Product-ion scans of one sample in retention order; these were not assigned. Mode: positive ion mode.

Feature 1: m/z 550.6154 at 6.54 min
{80.949, 52} {207.972, 51} {298.349, 100} {322.850, 46} {349.276, 41} {425.013, 41} {491.988, 47} {512.109, 42} {526.983, 65} {527.998, 49}

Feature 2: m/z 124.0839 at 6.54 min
{124.052, 5} {124.087, 100}

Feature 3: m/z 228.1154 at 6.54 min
{142.991, 100} {143.952, 21} {145.156, 54}

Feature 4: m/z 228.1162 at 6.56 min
{145.944, 60} {174.107, 100} {181.952, 83} {208.937, 98}

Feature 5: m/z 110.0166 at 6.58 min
{87.006, 60} {89.013, 36} {97.030, 44} {99.012, 59} {110.017, 100}

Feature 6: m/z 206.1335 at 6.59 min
{76.073, 52} {126.090, 50} {170.135, 13} {171.017, 67} {188.130, 100} {189.127, 24}

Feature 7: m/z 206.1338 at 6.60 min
{102.057, 65} {163.888, 39} {165.112, 36} {166.092, 47} {170.117, 98} {188.137, 100}

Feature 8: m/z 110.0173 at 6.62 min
{87.001, 100} {98.011, 98} {99.014, 83}

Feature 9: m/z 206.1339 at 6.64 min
{127.987, 81} {161.135, 70} {169.112, 87} {170.841, 12} {170.912, 26} {179.125, 100} {188.129, 64}

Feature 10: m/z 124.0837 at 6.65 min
{113.961, 13} {116.973, 8} {124.087, 100}

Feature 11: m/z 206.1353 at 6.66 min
{76.069, 7} {125.989, 7} {171.112, 4} {178.093, 6} {188.127, 6} {206.138, 100}

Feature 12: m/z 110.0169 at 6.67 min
{87.000, 40} {98.014, 94} {99.015, 100} {110.017, 94}

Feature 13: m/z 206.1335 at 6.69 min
{76.075, 54} {102.048, 10} {114.953, 46} {146.090, 42} {170.114, 79} {178.891, 16} {188.125, 100}

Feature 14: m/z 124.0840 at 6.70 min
{82.021, 9} {114.969, 11} {124.087, 100}

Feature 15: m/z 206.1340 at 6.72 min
{102.062, 37} {153.096, 26} {188.124, 100}

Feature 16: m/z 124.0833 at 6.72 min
{116.971, 10} {124.087, 100}

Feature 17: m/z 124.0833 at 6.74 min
{114.964, 13} {124.086, 100}

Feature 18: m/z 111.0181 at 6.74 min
{97.012, 84} {99.013, 100} {100.009, 62} {101.006, 62} {102.976, 9}

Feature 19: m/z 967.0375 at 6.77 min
{249.913, 29} {337.932, 22} {430.677, 21} {577.546, 26} {790.045, 26} {842.979, 21} {920.866, 35} {922.020, 100} {923.020, 27} {924.054, 27}

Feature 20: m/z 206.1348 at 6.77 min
{102.055, 100} {163.952, 67} {170.120, 77} {188.124, 78}

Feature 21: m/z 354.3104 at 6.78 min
{75.026, 37} {87.025, 57} {143.089, 45} {145.101, 58} {221.231, 38} {243.216, 52} {247.169, 37} {331.300, 100} {332.302, 38} {333.306, 33}

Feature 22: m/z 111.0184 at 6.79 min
{91.505, 27} {98.512, 100} {100.393, 26} {100.514, 22} {101.177, 5}

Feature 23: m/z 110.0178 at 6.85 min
{99.014, 27} {110.020, 100}

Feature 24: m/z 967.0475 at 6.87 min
{117.960, 29} {309.107, 24} {461.114, 22} {466.045, 24} {586.982, 17} {677.951, 20} {701.700, 19} {922.007, 100} {923.008, 24} {923.985, 17}

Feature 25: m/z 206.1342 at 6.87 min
{109.067, 14} {157.060, 9} {160.129, 7} {188.124, 17} {206.137, 100}

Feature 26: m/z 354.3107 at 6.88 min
{101.041, 16} {111.064, 16} {117.071, 16} {165.029, 22} {184.070, 17} {188.041, 16} {313.283, 29} {331.303, 100} {332.302, 25} {333.301, 16}

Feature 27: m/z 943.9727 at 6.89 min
{198.864, 74} {357.949, 79} {366.807, 80} {426.828, 60} {430.765, 100} {596.729, 73} {615.683, 60} {631.012, 68} {639.783, 55} {858.789, 59}

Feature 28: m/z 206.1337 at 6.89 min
{76.076, 9} {102.050, 5} {103.075, 6} {113.057, 9} {126.086, 5} {170.114, 13} {177.969, 6} {188.128, 27} {206.137, 100}

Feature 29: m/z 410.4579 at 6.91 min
{158.194, 100} {222.985, 24} {228.089, 35} {228.114, 23} {298.108, 28} {298.343, 39} {302.296, 35} {374.727, 12} {394.302, 24}

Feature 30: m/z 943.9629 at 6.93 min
{90.976, 77} {315.179, 34} {380.170, 46} {382.914, 100} {439.774, 52} {502.760, 52} {658.519, 38} {735.220, 56} {881.823, 40} {927.099, 43}

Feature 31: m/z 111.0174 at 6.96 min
{78.997, 50} {88.919, 13} {90.004, 24} {98.963, 48} {109.012, 45} {111.021, 100}

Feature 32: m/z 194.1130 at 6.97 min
{126.973, 17} {137.962, 22} {151.940, 16} {159.811, 3} {159.977, 5} {169.955, 17} {175.096, 19} {194.113, 100}

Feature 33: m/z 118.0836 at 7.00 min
{99.927, 4} {115.964, 4} {118.086, 100}

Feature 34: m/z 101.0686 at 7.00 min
{81.584, 15} {83.260, 6} {99.528, 19} {101.070, 100}

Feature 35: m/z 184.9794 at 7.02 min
{114.052, 17} {117.981, 29} {127.973, 20} {139.986, 20} {140.997, 16} {143.956, 100} {145.108, 25} {161.969, 17} {178.986, 20} {179.980, 18}

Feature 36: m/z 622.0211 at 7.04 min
{110.060, 47} {255.996, 54} {291.244, 60} {301.185, 72} {314.791, 50} {329.965, 100} {341.961, 44} {353.953, 46} {393.969, 50} {583.656, 46}

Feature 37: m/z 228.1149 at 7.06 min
{145.952, 64} {188.089, 69} {211.205, 100}

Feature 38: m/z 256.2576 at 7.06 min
{151.084, 10} {201.193, 12} {256.262, 100}

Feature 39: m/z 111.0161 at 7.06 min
{87.002, 77} {111.017, 100}

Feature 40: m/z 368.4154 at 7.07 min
{256.829, 74} {259.985, 79} {307.161, 57} {307.231, 68} {335.292, 100} {341.158, 72} {347.973, 66} {349.754, 55} {366.376, 49}

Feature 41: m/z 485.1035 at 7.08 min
{153.049, 51} {209.031, 52} {225.057, 63} {233.069, 59} {280.797, 75} {374.113, 32} {377.122, 100} {402.003, 62} {409.838, 38} {462.184, 33}

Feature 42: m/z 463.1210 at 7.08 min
{207.029, 56} {223.063, 61} {224.063, 64} {225.043, 100} {264.091, 68} {281.051, 81} {297.082, 84} {299.058, 100} {355.065, 56} {371.101, 87}

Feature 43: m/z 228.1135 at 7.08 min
{82.946, 79} {101.963, 70} {163.964, 100} {168.084, 86}

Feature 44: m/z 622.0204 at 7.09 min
{160.956, 17} {228.131, 14} {247.929, 18} {291.245, 18} {373.962, 12} {396.927, 13} {476.009, 15} {576.038, 13} {579.005, 13} {622.025, 100}

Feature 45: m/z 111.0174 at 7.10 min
{83.997, 42} {87.004, 100} {100.013, 17}

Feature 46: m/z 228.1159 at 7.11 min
{127.975, 5} {186.957, 38} {228.119, 100}

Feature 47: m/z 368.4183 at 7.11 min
{84.053, 16} {156.990, 83} {223.991, 75} {225.085, 75} {284.054, 100} {301.828, 16} {323.044, 78} {349.880, 50} {366.172, 65} {366.367, 85}

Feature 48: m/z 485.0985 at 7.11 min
{206.885, 27} {213.815, 51} {247.878, 84} {269.233, 51} {275.819, 100} {296.124, 29} {443.166, 61} {443.368, 47} {447.166, 62}

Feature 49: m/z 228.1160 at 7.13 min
{154.955, 16} {169.123, 5} {186.956, 7} {228.118, 100}

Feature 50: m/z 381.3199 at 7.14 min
{129.037, 12} {138.905, 19} {163.072, 17} {230.958, 15} {286.019, 11} {339.842, 17} {363.946, 16} {364.319, 21} {379.199, 12} {381.325, 100}

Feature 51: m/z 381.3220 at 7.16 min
{111.043, 5} {138.909, 7} {145.063, 6} {315.106, 10} {340.271, 6} {347.288, 15} {363.320, 6} {365.274, 6} {379.289, 12} {381.325, 100}

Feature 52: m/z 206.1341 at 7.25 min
{95.049, 12} {188.126, 24} {206.137, 100}

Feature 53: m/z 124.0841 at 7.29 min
{83.060, 8} {97.030, 5} {102.947, 7} {113.965, 9} {115.963, 12} {124.087, 100}

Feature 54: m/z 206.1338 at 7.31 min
{113.056, 7} {131.068, 8} {149.025, 7} {164.982, 5} {188.125, 11} {206.138, 100}

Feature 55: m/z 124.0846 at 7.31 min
{124.037, 14} {124.086, 100}

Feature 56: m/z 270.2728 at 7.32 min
{80.945, 84} {141.162, 75} {158.154, 72} {224.898, 100} {228.180, 86} {253.246, 97}

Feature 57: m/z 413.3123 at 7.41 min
{193.104, 62} {218.919, 46} {262.928, 74} {316.753, 39} {325.760, 56} {347.205, 46} {348.983, 52} {353.301, 45} {371.274, 100} {411.396, 88}

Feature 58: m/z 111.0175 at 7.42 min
{111.019, 51} {111.041, 51} {111.063, 53} {111.092, 100}

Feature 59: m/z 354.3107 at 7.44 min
{97.969, 7} {129.071, 11} {141.107, 7} {147.081, 8} {187.056, 8} {289.794, 8} {313.293, 53} {331.304, 100} {332.302, 45} {333.306, 8}

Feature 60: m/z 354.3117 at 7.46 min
{97.101, 9} {131.088, 9} {184.072, 6} {248.214, 6} {290.127, 9} {313.293, 20} {314.296, 11} {331.302, 100} {332.306, 32} {333.311, 13}

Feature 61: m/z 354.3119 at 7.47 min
{113.080, 9} {135.087, 7} {147.085, 15} {295.276, 11} {313.292, 25} {314.295, 10} {331.304, 100} {332.305, 36} {333.319, 7} {349.319, 8}

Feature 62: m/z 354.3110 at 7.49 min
{75.029, 10} {101.041, 22} {111.060, 12} {113.075, 14} {129.073, 34} {135.081, 11} {141.091, 8} {313.292, 42} {331.303, 100} {332.303, 33}

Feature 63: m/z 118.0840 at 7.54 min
{117.063, 8} {117.961, 11} {118.084, 100} {118.478, 3}

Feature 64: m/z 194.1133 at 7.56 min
{135.042, 100} {154.973, 29} {172.978, 39} {176.040, 42}

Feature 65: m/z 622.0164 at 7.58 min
{187.963, 100} {287.950, 78} {298.067, 66} {299.130, 85} {311.999, 63} {334.269, 88} {415.975, 70} {481.872, 63} {548.061, 60} {561.436, 75}

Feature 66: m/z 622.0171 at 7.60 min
{219.168, 83} {226.110, 54} {228.124, 82} {263.868, 66} {288.927, 63} {390.157, 69} {396.876, 56} {413.991, 86} {540.042, 100} {575.930, 69}

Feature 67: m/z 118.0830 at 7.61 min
{117.111, 10} {118.085, 100} {118.136, 2} {118.351, 5} {118.445, 3}

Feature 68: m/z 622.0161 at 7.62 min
{183.192, 100} {227.916, 62} {246.002, 58} {290.000, 54} {339.303, 64} {440.690, 63} {447.887, 56} {455.978, 57} {520.025, 56} {553.427, 53}

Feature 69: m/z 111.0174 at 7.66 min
{83.995, 100}

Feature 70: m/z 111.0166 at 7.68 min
{87.000, 25} {89.000, 27} {97.999, 27} {100.012, 29} {111.019, 100}

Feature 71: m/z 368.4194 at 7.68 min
{90.974, 91} {208.877, 100} {228.123, 47} {232.053, 64} {324.324, 64} {341.039, 61}

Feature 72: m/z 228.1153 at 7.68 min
{83.085, 18} {115.966, 15} {163.934, 12} {185.028, 16} {186.957, 16} {201.969, 12} {209.070, 15} {209.937, 14} {211.124, 10} {228.118, 100}

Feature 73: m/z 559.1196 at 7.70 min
{190.998, 58} {197.105, 38} {223.062, 57} {225.073, 39} {285.031, 38} {302.049, 46} {366.813, 41} {373.098, 100} {374.100, 44} {541.857, 40}

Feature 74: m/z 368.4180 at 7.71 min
{90.975, 7} {219.029, 6} {229.124, 6} {252.873, 6} {276.852, 7} {285.011, 5} {322.043, 6} {324.327, 6} {355.077, 8} {368.420, 100}

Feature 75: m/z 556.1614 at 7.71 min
{223.062, 29} {225.050, 41} {241.067, 19} {297.806, 18} {355.080, 25} {371.105, 78} {372.101, 29} {552.593, 24} {552.636, 79} {553.633, 100}

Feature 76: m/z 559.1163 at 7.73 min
{80.944, 76} {223.061, 96} {225.047, 100} {303.881, 89} {349.790, 59} {353.016, 58} {356.066, 66} {428.897, 74} {480.340, 85} {500.247, 87}

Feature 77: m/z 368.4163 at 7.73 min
{156.929, 37} {228.106, 82} {228.138, 100} {248.855, 34} {286.952, 87} {314.755, 57} {321.159, 87} {328.717, 37} {355.078, 91} {362.338, 50}

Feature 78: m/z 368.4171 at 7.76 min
{187.142, 53} {227.093, 83} {228.065, 58} {228.119, 100} {321.281, 34} {366.875, 10}

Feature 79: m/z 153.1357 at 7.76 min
{125.077, 22} {130.974, 16} {153.138, 100}

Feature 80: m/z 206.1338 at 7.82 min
{76.075, 8} {76.986, 2} {77.076, 2} {90.042, 1} {147.101, 6} {170.115, 4} {176.971, 3} {187.109, 4} {188.126, 15} {206.137, 100}

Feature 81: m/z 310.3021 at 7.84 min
{111.078, 45} {114.091, 42} {141.161, 25} {155.177, 26} {177.161, 39} {250.289, 15} {250.804, 16} {291.192, 27} {303.077, 18} {310.306, 100}

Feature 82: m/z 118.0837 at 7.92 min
{117.077, 1} {118.084, 100} {118.118, 10}

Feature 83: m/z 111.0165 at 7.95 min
{98.016, 100}

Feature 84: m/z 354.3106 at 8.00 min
{100.061, 6} {113.077, 8} {147.085, 5} {295.287, 6} {296.281, 7} {313.293, 22} {314.294, 9} {331.304, 100} {332.308, 25} {333.305, 8}

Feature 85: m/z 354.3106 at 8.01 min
{75.026, 8} {99.060, 13} {113.074, 8} {129.074, 6} {231.237, 6} {313.294, 30} {314.291, 6} {331.302, 100} {332.304, 31} {352.355, 6}

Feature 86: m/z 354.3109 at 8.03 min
{101.041, 5} {113.076, 7} {147.088, 5} {295.283, 6} {313.292, 25} {314.287, 5} {331.303, 100} {332.305, 20} {333.310, 5} {349.311, 5}

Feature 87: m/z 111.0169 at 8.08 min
{91.003, 97} {99.009, 93} {100.011, 100}

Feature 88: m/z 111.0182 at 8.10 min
{98.962, 32} {100.008, 52} {100.045, 9} {109.020, 100} {111.019, 88}

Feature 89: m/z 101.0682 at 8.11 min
{79.996, 14} {101.070, 100}

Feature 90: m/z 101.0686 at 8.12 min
{100.510, 55} {101.069, 100} {101.510, 20}

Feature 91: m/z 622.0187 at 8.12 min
{197.229, 14} {221.071, 15} {228.909, 13} {269.938, 13} {270.977, 18} {278.880, 16} {390.974, 15} {405.919, 14} {523.303, 15} {622.022, 100}

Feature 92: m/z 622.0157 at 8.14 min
{140.073, 90} {269.995, 91} {274.933, 76} {363.291, 89} {398.763, 100} {479.322, 72} {521.908, 86} {558.055, 74} {619.455, 74} {619.539, 64}

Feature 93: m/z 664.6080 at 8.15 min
{205.195, 70} {228.114, 67} {280.262, 100} {298.272, 59} {311.295, 59} {391.307, 74} {626.905, 69} {643.584, 90} {644.580, 76} {646.610, 61}

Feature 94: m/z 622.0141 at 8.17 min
{117.088, 74} {212.916, 68} {218.917, 74} {269.248, 72} {283.856, 65} {296.889, 87} {351.795, 78} {370.784, 67} {393.965, 86} {478.012, 100}

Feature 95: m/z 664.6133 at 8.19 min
{147.119, 62} {161.130, 100} {254.250, 69} {280.256, 78} {286.074, 70} {450.355, 56} {525.357, 57} {606.066, 94} {619.013, 53} {643.575, 97}

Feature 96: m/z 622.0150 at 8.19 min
{203.098, 90} {228.127, 95} {245.937, 65} {267.906, 63} {293.221, 95} {475.995, 82} {539.163, 68} {539.994, 100} {545.671, 77} {594.912, 62}

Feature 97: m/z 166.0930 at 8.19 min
{166.097, 100} {166.107, 96} {166.208, 9}

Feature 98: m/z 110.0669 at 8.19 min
{109.075, 54} {110.072, 100} {110.116, 4}

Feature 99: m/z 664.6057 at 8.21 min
{133.102, 36} {162.116, 29} {263.238, 57} {280.261, 100} {309.276, 40} {391.306, 34} {426.395, 84} {639.687, 32} {643.586, 48} {662.474, 42}

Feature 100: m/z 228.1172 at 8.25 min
{210.102, 19} {228.120, 100}

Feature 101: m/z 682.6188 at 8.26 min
{117.093, 39} {266.240, 21} {280.259, 44} {352.248, 20} {353.295, 24} {354.272, 20} {381.344, 20} {426.389, 20} {664.616, 100} {665.619, 45}

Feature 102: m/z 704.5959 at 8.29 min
{184.077, 61} {223.060, 58} {260.834, 68} {299.064, 54} {304.978, 52} {342.127, 47} {351.134, 43} {450.366, 100} {624.374, 85} {701.514, 46}

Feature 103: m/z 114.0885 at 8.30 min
{79.053, 33} {114.092, 100}

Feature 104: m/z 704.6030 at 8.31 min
{90.977, 78} {184.068, 72} {228.118, 79} {291.240, 74} {319.060, 70} {341.008, 90} {424.177, 88} {426.345, 84} {550.666, 84} {569.009, 100}

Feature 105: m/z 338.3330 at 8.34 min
{114.090, 55} {128.107, 52} {139.108, 43} {170.149, 61} {182.166, 53} {193.194, 43} {208.096, 72} {224.102, 46} {296.293, 50} {321.311, 100}

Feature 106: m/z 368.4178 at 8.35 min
{80.947, 37} {151.144, 29} {198.860, 48} {199.991, 31} {228.128, 91} {267.001, 44} {291.144, 62} {366.141, 96} {366.286, 100} {366.366, 69}

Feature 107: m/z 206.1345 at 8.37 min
{76.071, 13} {93.072, 6} {165.101, 5} {188.132, 20} {190.060, 7} {190.081, 6} {206.138, 100}

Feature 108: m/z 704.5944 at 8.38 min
{155.108, 61} {175.135, 77} {184.069, 59} {198.859, 69} {235.194, 78} {264.278, 83} {425.306, 97} {480.974, 100} {638.586, 66} {663.915, 77}

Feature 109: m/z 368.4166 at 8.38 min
{107.965, 91} {229.121, 57} {276.749, 31} {282.823, 21} {339.381, 100} {349.251, 45}

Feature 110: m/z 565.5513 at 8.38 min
{191.955, 30} {282.277, 100} {284.821, 25} {309.323, 29} {310.307, 53} {395.236, 26} {407.997, 30} {440.142, 25} {521.382, 27} {562.408, 26}

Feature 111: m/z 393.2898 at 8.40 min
{111.116, 38} {149.030, 63} {165.158, 54} {167.034, 50} {190.900, 61} {225.882, 53} {228.120, 100} {336.207, 63} {354.190, 50} {391.310, 33}

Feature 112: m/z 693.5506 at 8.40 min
{83.021, 14} {101.095, 7} {191.908, 7} {193.159, 6} {228.118, 9} {268.814, 7} {324.009, 8} {400.735, 7} {599.461, 9} {693.560, 100}

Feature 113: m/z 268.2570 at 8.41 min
{109.100, 64} {120.059, 84} {207.157, 50} {249.255, 51} {252.177, 100} {266.254, 57}

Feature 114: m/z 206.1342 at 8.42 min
{76.072, 7} {166.094, 5} {170.117, 11} {188.127, 9} {206.138, 100}

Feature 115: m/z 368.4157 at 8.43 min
{129.050, 100} {219.026, 56} {228.118, 51} {324.361, 74} {347.010, 42}

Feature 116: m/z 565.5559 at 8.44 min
{191.046, 10} {267.120, 9} {282.275, 44} {283.291, 9} {289.911, 16} {309.315, 10} {310.309, 100} {311.330, 10} {382.211, 10} {562.620, 10}

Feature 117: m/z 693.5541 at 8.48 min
{267.195, 59} {310.286, 48} {314.006, 74} {436.402, 37} {479.685, 54} {526.983, 72} {565.716, 100} {635.285, 47} {654.803, 39} {679.472, 44}

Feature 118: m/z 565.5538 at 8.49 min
{162.913, 6} {281.299, 18} {282.275, 100} {283.281, 13} {299.307, 22} {309.325, 18} {310.308, 89} {311.311, 19} {327.337, 26} {328.340, 7}

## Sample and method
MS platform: maXis
Run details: run type: blank
Data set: skin swabs
Keywords: skin swabs, lesions
Accession: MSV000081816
